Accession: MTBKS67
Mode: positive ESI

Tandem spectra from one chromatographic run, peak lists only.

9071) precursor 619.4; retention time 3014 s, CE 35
peak_list <- data.frame(mz = c(603.4, 601.4, 600.5, 588.3, 587.1, 583.4, 582.4, 559.1, 545.4, 544.5, 539.3, 538.2, 527.4, 526.4, 525.2, 520.5, 519.5, 508.6, 433.3, 407.3, 393.4, 392.5, 375.3, 353.2, 352.4, 335.3, 325.2, 301.1, 287.2, 283.2, 261.2, 251.2, 225.2, 221.3, 209.2, 183.3),
  intensity = c(7, 95, 100, 10, 7, 40, 7, 6, 10, 8, 49, 8, 41, 34, 13, 6, 7, 8, 7, 15, 9, 6, 6, 26, 12, 6, 10, 6, 6, 6, 5, 8, 6, 14, 7, 7))

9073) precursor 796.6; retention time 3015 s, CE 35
peak_list <- data.frame(mz = c(779.3, 778.3, 761.1, 753.6, 751.2, 737.0, 715.2, 703.4, 623.5, 617.3, 616.1, 607.8, 599.4, 598.4, 577.9, 554.1, 553.1, 548.7, 546.3, 520.7, 518.4, 498.9, 497.7, 490.3, 474.6, 453.2, 412.9, 386.2, 361.4, 359.4, 335.4, 317.2, 307.3, 275.0, 251.0, 233.0),
  intensity = c(11, 17, 5, 6, 5, 10, 8, 9, 7, 100, 18, 5, 14, 6, 9, 6, 22, 41, 6, 9, 6, 5, 12, 6, 14, 10, 7, 5, 9, 5, 6, 5, 6, 5, 11, 6))

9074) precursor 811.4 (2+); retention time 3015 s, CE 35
peak_list <- data.frame(mz = c(1222.5, 1221.5, 1166.5, 1165.5, 1164.5, 1066.4, 1065.4, 794.0, 793.1, 788.2, 737.4, 736.7, 727.7, 722.7, 680.9, 680.1, 666.5, 665.8),
  intensity = c(6, 5, 4, 14, 13, 6, 7, 5, 6, 19, 20, 100, 4, 14, 9, 50, 11, 6))

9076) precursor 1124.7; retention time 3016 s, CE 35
peak_list <- data.frame(mz = c(1106.6, 1105.8, 1096.5, 1066.6, 1065.8, 1038.6, 995.6),
  intensity = c(27, 6, 5, 100, 31, 5, 8))

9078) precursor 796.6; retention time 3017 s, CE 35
peak_list <- data.frame(mz = c(778.8, 764.4, 761.4, 679.2, 663.5, 658.6, 617.6, 617.0, 600.9, 599.6, 585.8, 569.9, 556.6, 555.2, 554.4, 553.3, 532.1, 520.6, 518.9, 502.4, 501.4, 499.2, 497.5, 491.6, 456.1, 450.2, 433.5, 359.4, 337.3, 335.2, 317.3, 308.4, 307.1),
  intensity = c(4, 10, 6, 9, 5, 4, 100, 55, 5, 20, 5, 19, 5, 31, 9, 18, 5, 9, 7, 8, 4, 22, 21, 7, 5, 4, 5, 11, 13, 17, 16, 6, 6))

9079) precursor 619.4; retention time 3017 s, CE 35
peak_list <- data.frame(mz = c(601.5, 600.6, 588.2, 587.0, 583.6, 582.7, 562.2, 559.2, 558.1, 545.5, 539.4, 538.7, 527.4, 526.5, 525.8, 508.4, 473.1, 410.2, 407.3, 395.1, 375.2, 365.2, 360.3, 353.5, 352.4, 348.2, 347.2, 336.3, 329.1, 325.2, 305.4, 279.3, 239.3, 221.2, 207.2, 189.3),
  intensity = c(100, 97, 9, 11, 20, 15, 6, 9, 7, 15, 64, 16, 25, 10, 13, 7, 9, 8, 43, 7, 18, 6, 5, 13, 7, 11, 8, 10, 9, 10, 6, 5, 5, 13, 8, 5))

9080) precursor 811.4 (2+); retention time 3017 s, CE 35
peak_list <- data.frame(mz = c(1222.7, 1221.7, 1166.4, 1165.5, 1164.6, 1066.4, 793.5, 788.9, 788.3, 737.8, 736.9, 722.9, 681.1, 680.2, 666.4),
  intensity = c(5, 4, 6, 17, 7, 6, 12, 5, 12, 5, 100, 17, 11, 44, 16))

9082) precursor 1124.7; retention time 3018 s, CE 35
peak_list <- data.frame(mz = c(1106.6, 1096.6, 1066.6, 1066.0, 995.7),
  intensity = c(29, 4, 100, 14, 7))

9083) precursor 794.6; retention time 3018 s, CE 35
peak_list <- data.frame(mz = c(776.5, 759.0, 747.9, 736.1, 703.1, 660.0, 655.1, 615.3, 597.4, 583.4, 533.6, 337.1),
  intensity = c(5, 8, 9, 5, 6, 5, 8, 100, 16, 8, 6, 7))

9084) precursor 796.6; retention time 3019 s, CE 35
peak_list <- data.frame(mz = c(780.2, 778.5, 777.7, 737.3, 725.5, 701.9, 679.4, 641.6, 617.5, 616.7, 599.4, 555.2, 554.1, 553.2, 548.6, 519.2, 503.3, 499.1, 497.2, 474.3, 427.2, 393.2, 371.1, 361.3, 357.0, 353.4, 339.4, 338.2, 337.4, 336.3, 335.3, 319.3, 317.2, 281.5, 275.4, 261.1),
  intensity = c(7, 16, 8, 17, 12, 13, 8, 13, 100, 34, 49, 22, 21, 18, 8, 10, 8, 20, 21, 18, 9, 8, 9, 13, 7, 11, 8, 8, 27, 17, 20, 11, 17, 8, 10, 9))

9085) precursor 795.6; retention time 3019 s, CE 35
peak_list <- data.frame(mz = c(785.9, 777.5, 749.2, 737.5, 684.2, 678.4, 663.8, 659.8, 638.5, 621.2, 616.5, 615.3, 598.5, 597.6, 593.3, 587.5, 548.1, 519.4, 500.1, 445.0, 423.3, 406.3, 363.4, 359.2, 357.3, 299.1, 274.3, 236.3),
  intensity = c(6, 12, 6, 8, 4, 5, 14, 6, 6, 8, 100, 34, 5, 10, 4, 10, 23, 6, 5, 9, 4, 10, 4, 7, 9, 11, 6, 12))

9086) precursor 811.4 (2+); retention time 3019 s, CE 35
peak_list <- data.frame(mz = c(1222.6, 1166.6, 1165.5, 1164.6, 1066.6, 794.4, 793.5, 788.5, 737.5, 736.8, 728.0, 723.6, 722.8, 680.9, 680.2, 667.0, 666.2),
  intensity = c(10, 7, 21, 9, 7, 4, 10, 26, 31, 100, 8, 4, 21, 21, 51, 4, 15))

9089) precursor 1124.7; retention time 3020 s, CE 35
peak_list <- data.frame(mz = c(1106.6, 1066.5, 995.6),
  intensity = c(24, 100, 7))

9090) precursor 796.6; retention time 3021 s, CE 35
peak_list <- data.frame(mz = c(779.6, 778.5, 750.4, 749.7, 617.5, 616.7, 599.9, 599.2, 597.5, 595.4, 593.6, 581.5, 571.3, 555.0, 553.2, 547.9, 543.4, 541.4, 537.3, 518.4, 499.1, 497.5, 496.9, 492.1, 406.3, 393.3, 377.0, 375.2, 374.2, 361.0, 359.2, 339.5, 337.4, 335.5, 312.5, 286.9),
  intensity = c(7, 23, 11, 6, 100, 80, 26, 34, 9, 8, 8, 11, 8, 26, 21, 10, 12, 8, 9, 10, 21, 7, 36, 9, 12, 9, 14, 8, 8, 22, 6, 12, 7, 17, 9, 8))

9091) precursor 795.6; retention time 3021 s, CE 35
peak_list <- data.frame(mz = c(777.4, 764.8, 760.0, 671.5, 654.2, 640.5, 616.5, 615.4, 580.4, 569.3, 545.3, 541.5, 519.5, 472.6, 376.3, 338.5, 336.3),
  intensity = c(9, 8, 7, 5, 8, 8, 100, 26, 4, 5, 8, 5, 4, 7, 5, 8, 6))

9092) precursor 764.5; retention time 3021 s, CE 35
peak_list <- data.frame(mz = c(747.9, 747.3, 746.6, 745.9, 723.2, 709.7, 704.9, 622.7, 615.1, 605.4, 595.4, 588.8, 585.5, 567.5, 563.6, 558.4, 553.3, 540.4, 529.2, 513.3, 510.4, 506.8, 500.6, 486.4, 446.5, 443.4, 395.5, 389.9, 354.3, 351.3, 337.3, 333.2, 321.3, 319.1, 299.0, 241.1),
  intensity = c(7, 21, 12, 18, 5, 6, 8, 20, 8, 11, 100, 6, 69, 11, 9, 5, 8, 8, 8, 9, 11, 13, 6, 6, 11, 6, 11, 9, 7, 14, 8, 5, 5, 5, 10, 13))

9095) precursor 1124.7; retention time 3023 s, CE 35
peak_list <- data.frame(mz = c(1106.6, 1096.5, 1066.6, 1065.8, 995.5),
  intensity = c(26, 5, 100, 19, 7))

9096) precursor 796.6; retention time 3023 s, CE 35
peak_list <- data.frame(mz = c(778.5, 768.8, 768.0, 759.9, 737.2, 735.2, 716.1, 693.6, 682.7, 617.4, 616.6, 599.2, 571.1, 555.5, 553.3, 549.1, 548.0, 521.3, 519.1, 518.1, 502.4, 500.2, 499.4, 497.2, 479.3, 463.5, 403.3, 392.8, 389.1, 361.3, 359.4, 339.2, 337.2, 335.3, 318.3, 229.2),
  intensity = c(20, 8, 8, 8, 15, 7, 9, 9, 13, 100, 29, 42, 7, 21, 25, 15, 14, 15, 13, 11, 9, 7, 25, 24, 9, 10, 13, 8, 12, 9, 20, 11, 48, 25, 9, 7))

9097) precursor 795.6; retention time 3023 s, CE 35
peak_list <- data.frame(mz = c(795.7, 774.2, 767.9, 767.2, 763.1, 760.0, 749.7, 748.9, 736.7, 704.6, 671.6, 659.6, 646.2, 616.5, 615.5, 598.5, 597.6, 583.5, 555.6, 552.1, 549.1, 542.3, 519.3, 517.2, 473.9, 337.4, 335.5, 320.4, 265.4),
  intensity = c(4, 9, 13, 17, 8, 6, 16, 8, 5, 4, 20, 11, 4, 100, 57, 21, 9, 5, 11, 4, 11, 8, 18, 5, 6, 31, 8, 6, 5))

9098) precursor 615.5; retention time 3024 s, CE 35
peak_list <- data.frame(mz = c(598.3, 597.4, 579.4, 573.4, 559.6, 557.3, 545.5, 541.4, 531.4, 523.4, 517.4, 505.4, 503.4, 489.4, 429.3, 403.4, 339.4, 337.2, 335.3, 329.4),
  intensity = c(5, 100, 5, 4, 6, 5, 6, 16, 9, 24, 8, 9, 8, 7, 6, 4, 7, 7, 5, 4))

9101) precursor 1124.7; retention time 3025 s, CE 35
peak_list <- data.frame(mz = c(1106.6, 1096.6, 1066.5, 1065.8, 995.6),
  intensity = c(26, 4, 100, 10, 9))

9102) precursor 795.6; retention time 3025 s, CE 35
peak_list <- data.frame(mz = c(778.0, 777.0, 749.2, 664.5, 616.4, 613.0, 598.4, 588.3, 555.2, 524.3, 519.5, 517.3, 510.3, 501.7, 452.8, 337.5, 334.2, 332.1),
  intensity = c(6, 5, 7, 4, 100, 5, 24, 10, 7, 4, 7, 11, 6, 6, 8, 5, 4, 5))

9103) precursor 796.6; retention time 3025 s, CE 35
peak_list <- data.frame(mz = c(779.2, 778.4, 764.2, 750.2, 715.4, 617.6, 617.0, 616.2, 599.2, 589.5, 583.1, 581.3, 555.4, 553.4, 531.3, 519.3, 517.4, 499.2, 497.2, 492.4, 433.8, 424.1, 379.3, 361.5, 359.3, 345.4, 339.3, 337.4, 335.3, 319.2, 303.4, 293.2, 269.1, 263.4),
  intensity = c(4, 8, 7, 5, 7, 100, 11, 17, 27, 8, 10, 4, 15, 35, 8, 6, 6, 33, 39, 6, 5, 5, 11, 8, 18, 6, 7, 35, 29, 9, 5, 13, 5, 7))

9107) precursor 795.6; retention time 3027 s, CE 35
peak_list <- data.frame(mz = c(777.3, 760.3, 749.5, 680.6, 660.7, 659.6, 616.5, 615.6, 613.5, 598.4, 592.2, 554.4, 519.3, 517.3, 499.2, 461.4, 434.4, 400.6, 336.5, 335.3, 259.1),
  intensity = c(12, 26, 9, 11, 9, 8, 100, 46, 15, 32, 11, 5, 6, 6, 5, 5, 7, 9, 16, 8, 8))

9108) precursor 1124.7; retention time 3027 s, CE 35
peak_list <- data.frame(mz = c(1106.6, 1066.5, 995.6),
  intensity = c(26, 100, 5))

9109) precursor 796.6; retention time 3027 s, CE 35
peak_list <- data.frame(mz = c(778.4, 767.4, 761.2, 757.4, 737.6, 713.5, 704.0, 619.2, 617.6, 617.0, 599.4, 583.8, 559.5, 558.6, 555.3, 553.2, 548.4, 535.3, 519.9, 519.1, 517.1, 499.1, 497.3, 481.4, 473.2, 391.0, 380.9, 379.0, 369.0, 339.4, 337.2, 335.3, 332.8, 319.2, 317.3, 261.5),
  intensity = c(18, 9, 8, 8, 9, 8, 13, 8, 100, 29, 38, 8, 14, 9, 37, 54, 14, 7, 9, 20, 7, 26, 44, 14, 14, 8, 10, 8, 10, 22, 23, 23, 9, 16, 12, 14))

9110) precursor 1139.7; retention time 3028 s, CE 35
peak_list <- data.frame(mz = c(1121.5, 1081.5, 1053.7, 1010.5),
  intensity = c(36, 100, 4, 4))

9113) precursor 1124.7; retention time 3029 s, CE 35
peak_list <- data.frame(mz = c(1106.7, 1105.7, 1066.6, 1065.8, 1038.7, 995.7),
  intensity = c(27, 10, 100, 49, 5, 9))

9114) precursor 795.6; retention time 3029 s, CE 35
peak_list <- data.frame(mz = c(763.1, 760.2, 749.5, 664.3, 616.5, 615.5, 598.5, 581.5, 569.2, 559.2, 524.0, 519.3, 505.5, 459.3, 426.6, 338.3),
  intensity = c(6, 9, 8, 5, 100, 22, 19, 5, 5, 6, 5, 7, 5, 5, 4, 7))

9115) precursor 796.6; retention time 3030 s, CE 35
peak_list <- data.frame(mz = c(778.6, 761.5, 737.4, 622.8, 617.5, 616.6, 607.6, 599.3, 597.5, 583.6, 574.3, 571.4, 556.3, 555.3, 554.6, 553.0, 548.9, 537.1, 520.5, 519.4, 516.8, 499.3, 497.9, 497.1, 477.2, 393.5, 391.1, 361.3, 359.2, 346.3, 337.4, 335.3, 319.3, 317.1, 309.4, 261.1),
  intensity = c(16, 8, 6, 14, 100, 35, 8, 43, 12, 12, 8, 8, 6, 34, 13, 45, 12, 6, 7, 14, 5, 33, 6, 16, 6, 9, 6, 11, 40, 5, 23, 58, 29, 13, 7, 6))

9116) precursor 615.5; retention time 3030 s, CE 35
peak_list <- data.frame(mz = c(598.3, 597.4, 559.4, 557.4, 545.5, 541.5, 531.5, 523.4, 517.4, 505.5, 503.4, 491.5, 489.4, 371.3, 339.3, 337.3, 335.2, 329.4, 299.3),
  intensity = c(6, 100, 5, 8, 4, 16, 7, 30, 6, 13, 7, 4, 5, 5, 4, 6, 6, 4, 5))

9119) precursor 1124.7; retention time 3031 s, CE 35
peak_list <- data.frame(mz = c(1106.6, 1066.5, 995.6),
  intensity = c(25, 100, 7))

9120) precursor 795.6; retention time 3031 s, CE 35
peak_list <- data.frame(mz = c(777.2, 760.5, 749.4, 683.3, 678.8, 664.1, 660.6, 616.4, 615.3, 598.5, 568.6, 554.1, 519.6, 517.1, 498.4, 491.1, 488.4, 392.2, 267.3),
  intensity = c(10, 6, 4, 4, 5, 7, 7, 100, 18, 6, 8, 5, 13, 14, 6, 6, 6, 5, 4))

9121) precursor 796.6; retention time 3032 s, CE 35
peak_list <- data.frame(mz = c(778.5, 715.4, 627.9, 617.6, 617.0, 616.4, 615.3, 599.4, 598.5, 559.5, 555.3, 554.6, 553.2, 537.6, 533.5, 516.9, 499.8, 499.1, 497.2, 474.4, 469.3, 435.3, 421.1, 408.0, 391.1, 389.3, 361.4, 359.2, 351.1, 339.4, 337.4, 335.4, 319.2, 317.2, 275.4, 261.3),
  intensity = c(7, 9, 10, 100, 16, 32, 7, 19, 12, 13, 32, 7, 45, 7, 5, 12, 6, 39, 42, 5, 5, 8, 8, 6, 11, 7, 5, 20, 5, 11, 8, 10, 18, 36, 6, 5))

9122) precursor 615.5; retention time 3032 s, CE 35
peak_list <- data.frame(mz = c(598.3, 597.4, 579.4, 559.4, 557.4, 545.4, 541.3, 531.4, 523.4, 517.5, 505.3, 503.4, 491.3, 489.3, 429.4, 339.3, 337.3, 335.2, 311.2, 261.3),
  intensity = c(6, 100, 5, 7, 7, 6, 17, 9, 29, 9, 9, 9, 5, 6, 6, 4, 6, 5, 5, 5))

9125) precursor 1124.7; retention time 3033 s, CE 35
peak_list <- data.frame(mz = c(1106.6, 1066.6, 1065.8, 1038.6, 995.6),
  intensity = c(26, 100, 18, 4, 8))

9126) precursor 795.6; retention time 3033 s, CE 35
peak_list <- data.frame(mz = c(779.5, 777.7, 777.1, 760.3, 749.2, 740.7, 739.5, 664.3, 654.4, 616.4, 615.3, 605.8, 598.4, 519.7, 517.3, 505.4, 463.3, 408.2, 338.5, 337.1, 327.3, 237.1),
  intensity = c(8, 4, 4, 12, 6, 5, 6, 5, 4, 100, 12, 5, 18, 4, 20, 6, 4, 4, 9, 4, 5, 5))

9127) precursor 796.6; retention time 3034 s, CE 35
peak_list <- data.frame(mz = c(778.7, 777.8, 630.2, 617.5, 616.6, 615.5, 599.5, 598.9, 555.1, 553.2, 548.1, 520.0, 499.2, 497.1, 475.0, 463.2, 461.2, 445.4, 425.3, 393.2, 361.2, 359.4, 339.2, 337.4, 335.3, 319.2, 317.2, 303.0, 261.2, 249.2, 245.3, 243.1),
  intensity = c(9, 8, 8, 100, 24, 7, 19, 15, 33, 45, 7, 6, 33, 10, 13, 4, 6, 5, 5, 7, 9, 13, 5, 11, 22, 7, 10, 4, 14, 4, 5, 6))

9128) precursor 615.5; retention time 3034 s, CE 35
peak_list <- data.frame(mz = c(597.5, 559.5, 557.5, 545.3, 541.5, 531.5, 523.4, 517.4, 505.3, 503.2, 489.4, 429.3, 389.4, 339.3, 337.4, 335.3, 317.3, 287.3, 261.3),
  intensity = c(100, 6, 9, 7, 15, 10, 25, 6, 11, 6, 6, 5, 4, 5, 7, 4, 5, 4, 7))

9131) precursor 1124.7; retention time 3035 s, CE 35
peak_list <- data.frame(mz = c(1106.6, 1105.7, 1066.6, 1065.7, 1038.6, 995.6),
  intensity = c(28, 9, 100, 46, 4, 7))
